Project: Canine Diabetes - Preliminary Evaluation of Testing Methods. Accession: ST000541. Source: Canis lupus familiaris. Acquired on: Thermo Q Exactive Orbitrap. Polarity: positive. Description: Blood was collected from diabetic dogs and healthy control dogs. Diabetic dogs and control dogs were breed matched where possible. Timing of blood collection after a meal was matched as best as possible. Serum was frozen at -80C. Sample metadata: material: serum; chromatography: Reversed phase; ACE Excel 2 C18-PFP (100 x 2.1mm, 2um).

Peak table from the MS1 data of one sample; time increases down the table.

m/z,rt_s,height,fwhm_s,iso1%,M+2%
113.5180,857,4.0e5,233,-,-
251.1998,857,3.3e5,4,-,-
261.2417,857,2.2e5,4,-,-
110.9914,857,1.9e5,5,-,-
283.2238,857,1.9e5,4,-,-
139.0749,857,1.2e5,4,-,-
281.2470,857,7.8e4,4,-,-
219.1737,857,5.4e5,3,-,-
109.0226,857,5.0e5,7,-,-
70.9910,857,1.6e5,34,-,-
502.3729,857,1.1e5,10,-,-
181.9879,858,3.8e5,64,-,-
284.9100,858,1.7e5,52,-,-
84.0576,858,9.1e4,14,-,-
291.2288,859,8.9e4,3,-,-
269.2467,860,2.2e5,4,-,-
283.2624,860,2.2e5,3,19,-
343.2847,860,1.4e5,62,-,-
92.5031,861,2.6e5,25,-,-
458.3471,861,1.8e5,5,35,-
91.0084,862,3.0e5,18,-,-
352.2897,862,8.4e4,30,-,-
111.0539,863,1.7e5,23,-,-
328.3201,864,1.9e5,4,-,-
310.3095,864,1.9e5,4,-,-
350.3027,864,1.0e5,3,-,-
419.2760,865,1.5e5,5,-,-
414.3204,865,2.7e5,5,25,-
311.1614,866,6.7e5,6,35,-
109.0225,866,4.2e5,11,-,-
310.1620,866,1.9e5,6,-,-
309.6639,866,1.0e5,5,-,-
81.5204,867,4.6e5,4,-,-
546.3521,867,4.6e5,6,32,-
526.3764,867,4.3e5,7,14,-
283.2624,867,4.1e5,4,-,-
312.1595,867,2.9e5,5,37,-
210.1274,867,2.1e5,4,-,-
227.2001,867,1.6e5,6,-,-
302.1751,867,1.2e5,4,-,-
184.0731,867,1.0e5,9,-,-
241.2155,867,8.3e4,44,-,-
310.6503,868,2.6e5,4,-,-
504.3051,868,1.2e5,3,-,-
290.1380,868,1.2e5,3,-,-
311.6481,868,9.3e4,3,-,-
370.2941,869,2.9e5,5,25,-
398.3250,869,2.1e5,9,23,-
126.1025,869,1.7e5,18,-,-
375.2496,869,1.6e5,5,-,-
704.5755,869,9.5e4,77,-,-
614.4827,869,9.2e4,9,49,-
227.1274,869,8.4e4,5,-,-
119.0816,869,8.3e4,52,-,-
512.4143,870,8.7e4,2,-,-
310.3096,871,1.7e5,4,-,-
328.3199,871,1.7e5,3,-,-
277.1791,871,6.7e5,3,21,-
365.1347,871,3.8e5,7,21,-
262.1431,871,2.9e5,3,-,-
87.0553,871,1.4e5,18,-,-
422.7616,871,1.2e5,28,-,-
92.0063,871,9.8e4,19,-,-
336.3094,871,9.2e4,2,-,-
103.0864,872,2.6e5,6,-,-
128.1180,872,1.7e5,12,-,-
570.4564,872,1.5e5,9,33,-
112.0866,872,8.2e4,16,-,-
81.5204,873,4.1e5,7,-,-
221.1529,873,1.2e5,4,-,-
128.0818,873,1.2e5,21,-,-
283.2623,874,3.6e5,4,-,-
468.3890,874,1.5e5,3,-,-
256.9152,874,1.0e5,42,-,-
112.0504,874,1.0e5,16,-,-
163.0749,875,5.4e5,7,-,-
109.0225,875,3.6e5,14,-,-
809.5858,875,1.8e5,20,-,-
360.1794,875,1.7e5,7,-,-
343.1530,875,3.2e5,7,-,-
403.2464,875,1.1e5,11,-,-
646.2782,875,7.9e4,9,-,-
526.4292,876,2.2e5,9,36,-
312.1591,878,8.5e5,6,36,-
104.1069,878,8.5e5,7,-,-
310.1616,878,7.3e5,6,31,-
111.0382,878,5.6e5,10,-,-
321.1647,878,4.2e5,5,32,-
330.6752,878,1.8e5,5,-,-
814.0121,878,9.5e4,4,74,-
550.8280,878,9.2e4,4,-,-
322.1640,878,7.9e4,3,-,-
320.1667,878,9.3e5,5,30,-
332.6725,878,8.4e5,6,37,-
552.3294,878,7.6e5,5,59,-
309.6627,878,4.2e5,7,-,-
424.3625,878,2.5e5,4,-,-
84.0575,878,1.6e5,5,-,-
281.6615,878,1.5e5,8,-,-
524.6851,878,1.4e5,4,-,-
551.3317,878,1.3e5,5,55,-
330.1755,878,1.1e5,5,-,-
429.3164,878,1.0e5,3,-,-
302.1751,879,3.6e5,7,34,-
290.6476,879,7.7e4,6,-,-
487.3601,880,1.1e5,7,18,-
299.2576,880,9.2e4,10,-,-
482.4041,881,5.5e5,10,29,-
205.0855,882,8.9e5,3,16,-
313.1428,882,3.9e5,3,-,-
229.5823,882,3.3e5,3,29,-
209.0691,882,2.7e5,4,-,-
92.5032,882,2.3e5,15,-,-
275.2577,882,1.3e5,3,-,-
230.5799,882,1.1e5,3,-,-
297.2398,882,1.0e5,6,-,-
301.1403,882,7.7e4,3,-,-
380.3360,883,4.3e5,4,20,-
92.0060,883,1.0e5,7,-,-
210.0666,883,9.3e4,2,-,-
283.2626,883,8.3e4,5,-,-
550.3856,884,3.2e5,7,43,-
81.5204,884,3.1e5,17,-,-
228.2317,884,2.3e5,6,-,-
466.3287,884,1.9e5,4,-,-
385.2915,884,1.8e5,4,-,-
363.3093,884,1.6e5,3,-,-
89.5066,885,6.0e5,17,-,-
703.5724,885,1.9e5,117,-,-
438.3781,886,9.1e5,9,26,-
443.3334,886,3.2e5,7,29,-
421.3515,886,1.5e5,7,32,-
570.4569,886,8.1e4,5,-,-
113.0706,887,4.5e5,13,-,-
92.0063,887,8.2e4,4,-,-
108.0683,887,7.7e4,5,-,-
128.1180,887,1.7e5,13,-,-
70.9910,887,1.4e5,11,-,-
336.3097,888,6.1e5,3,20,-
445.1192,888,5.2e5,4,38,25
463.1296,888,4.6e5,4,48,33
480.1562,888,4.5e5,4,41,24
256.2992,888,3.3e5,14,19,-
341.2653,888,2.9e5,3,-,-
319.2834,888,2.8e5,3,-,-
485.1116,888,2.0e5,3,33,30
223.0625,888,1.7e5,4,-,-
190.0709,888,1.3e5,3,-,-
140.0679,888,1.3e5,17,-,-
297.0818,888,9.7e4,3,-,-
371.1002,888,8.6e4,4,-,-
399.3070,891,4.7e5,10,17,-
377.3249,891,3.2e5,11,31,-
526.4296,891,1.1e5,6,-,-
109.0225,891,3.6e5,51,-,-
286.3097,891,3.1e5,6,23,-
91.0084,891,2.9e5,15,-,-
93.5030,891,7.9e4,25,-,-
92.0060,892,9.7e4,6,-,-
163.0975,892,8.2e4,51,-,-
638.4015,893,3.3e5,4,33,-
424.3408,893,3.0e5,5,22,-
91.0084,894,2.8e5,10,-,-
275.2574,895,2.0e5,3,-,-
432.7636,895,1.5e5,24,45,-
297.2397,895,1.3e5,4,-,-
432.2641,895,8.5e4,14,-,-
355.2807,895,4.7e5,6,23,-
333.2987,895,4.2e5,7,27,-
151.0967,895,1.1e5,18,-,-
420.7641,896,1.1e5,18,-,-
299.2563,897,1.9e5,4,-,-
70.9910,897,1.6e5,9,-,-
574.5756,897,1.5e5,6,53,-
83.0815,897,9.4e4,6,-,-
120.5271,897,9.2e4,8,-,-
92.0062,897,8.3e4,7,-,-
141.0908,897,8.0e4,4,-,-
510.3911,898,1.7e5,8,33,-
130.0347,898,8.4e4,25,-,-
338.3409,898,7.6e4,7,-,-
120.0254,898,9.0e5,11,-,-
89.5066,898,5.6e5,5,-,-
111.0386,898,5.5e5,7,-,-
89.0081,898,5.3e5,10,-,-
84.0576,898,2.4e5,11,-,-
100.0110,898,1.4e5,133,-,-
85.1007,898,1.2e5,4,-,-
111.5187,899,8.4e5,29,-,-
121.0231,899,3.2e5,10,-,-
383.3292,899,1.2e5,4,-,-
114.5178,899,1.1e5,17,-,-
81.0447,900,3.5e5,30,-,-
242.6782,900,2.0e5,5,-,-
108.5176,900,1.9e5,151,-,-
86.0793,900,1.2e5,5,-,-
243.3829,900,8.9e4,4,-,-
111.1425,901,8.0e4,5,-,-
172.1332,901,1.4e5,3,-,-
199.1686,902,4.0e5,4,-,-
